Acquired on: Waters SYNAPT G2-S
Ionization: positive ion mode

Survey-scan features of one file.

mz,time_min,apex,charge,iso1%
676.250,3.31,3.3e3,-,-
350.209,3.31,3.3e3,-,-
379.056,3.31,3.2e3,-,-
283.114,3.31,3.0e3,-,-
610.297,3.31,2.4e3,-,-
742.219,3.31,2.0e3,-,-
230.102,3.31,1.8e3,-,-
243.122,3.31,1.8e3,-,-
583.102,3.31,1.8e3,-,-
159.077,3.31,1.6e3,-,-
212.004,3.31,1.3e3,-,-
473.134,3.31,1.2e3,-,-
440.209,3.31,1.2e3,-,-
957.673,3.31,9.8e2,-,-
749.522,3.31,7.9e2,-,-
629.314,3.31,7.8e2,-,-
340.159,3.33,6.7e3,-,-
403.151,3.33,5.9e3,1,27
325.112,3.33,3.4e3,-,-
421.119,3.33,2.8e3,-,-
321.057,3.33,2.8e3,-,-
260.170,3.33,2.2e3,-,-
373.098,3.33,2.2e3,-,-
404.226,3.33,1.9e3,-,-
716.161,3.33,1.8e3,-,-
660.274,3.33,1.8e3,-,-
286.100,3.33,1.6e3,-,-
431.033,3.33,1.6e3,-,-
227.031,3.33,1.5e3,-,-
447.007,3.33,1.5e3,-,-
361.169,3.33,1.1e3,-,-
300.202,3.33,1.1e3,-,-
1014.669,3.33,1.1e3,-,-
166.097,3.33,9.8e2,-,-
346.185,3.35,9.4e3,1,20
395.093,3.35,9.4e3,1,21
322.211,3.35,7.0e3,-,-
348.200,3.35,6.2e3,1,23
360.149,3.35,5.2e3,-,-
284.063,3.35,4.0e3,-,-
449.022,3.35,3.9e3,-,-
197.081,3.35,3.8e3,-,-
433.049,3.35,3.2e3,-,-
283.041,3.35,3.1e3,-,-
206.117,3.35,2.7e3,-,-
260.149,3.35,2.5e3,-,-
380.153,3.35,2.0e3,-,-
233.113,3.35,2.0e3,-,-
625.257,3.35,2.0e3,-,-
291.068,3.35,1.9e3,-,-
214.107,3.35,1.8e3,-,-
163.060,3.35,1.7e3,-,-
189.088,3.35,1.6e3,-,-
375.186,3.35,1.3e3,-,-
244.128,3.35,1.2e3,-,-
519.175,3.35,9.5e2,-,-
554.146,3.35,9.0e2,-,-
344.133,3.36,7.3e3,-,-
380.117,3.36,6.8e3,1,35
213.075,3.36,5.2e3,-,-
242.015,3.36,4.7e3,-,-
304.138,3.36,4.5e3,-,-
231.086,3.36,4.3e3,-,-
436.083,3.36,4.2e3,-,-
233.149,3.36,2.2e3,-,-
377.172,3.36,2.1e3,-,-
234.097,3.36,2.0e3,-,-
444.183,3.36,1.9e3,-,-
270.961,3.36,1.9e3,-,-
416.087,3.36,1.9e3,-,-
420.108,3.36,1.8e3,-,-
249.145,3.36,1.7e3,-,-
129.055,3.36,1.4e3,-,-
129.066,3.36,1.4e3,-,-
324.096,3.36,1.4e3,-,-
275.123,3.36,1.2e3,-,-
142.035,3.36,8.7e2,-,-
419.314,3.36,8.1e2,-,-
122.026,3.36,8.0e2,-,-
150.019,3.38,7.8e3,-,-
361.099,3.38,6.5e3,-,-
299.063,3.38,4.9e3,-,-
328.089,3.38,4.7e3,-,-
350.227,3.38,4.5e3,-,-
231.068,3.38,3.7e3,-,-
246.156,3.38,3.6e3,-,-
318.154,3.38,3.5e3,-,-
429.078,3.38,3.3e3,-,-
1164.469,3.38,3.1e3,-,-
124.039,3.38,3.0e3,-,-
255.064,3.38,2.8e3,-,-
258.096,3.38,2.3e3,-,-
311.063,3.38,2.2e3,-,-
309.128,3.38,2.1e3,-,-
312.116,3.38,2.1e3,-,-
273.107,3.38,1.7e3,-,-
291.118,3.38,1.3e3,-,-
307.132,3.38,1.3e3,-,-
116.986,3.38,1.0e3,-,-
407.075,3.38,8.9e2,-,-
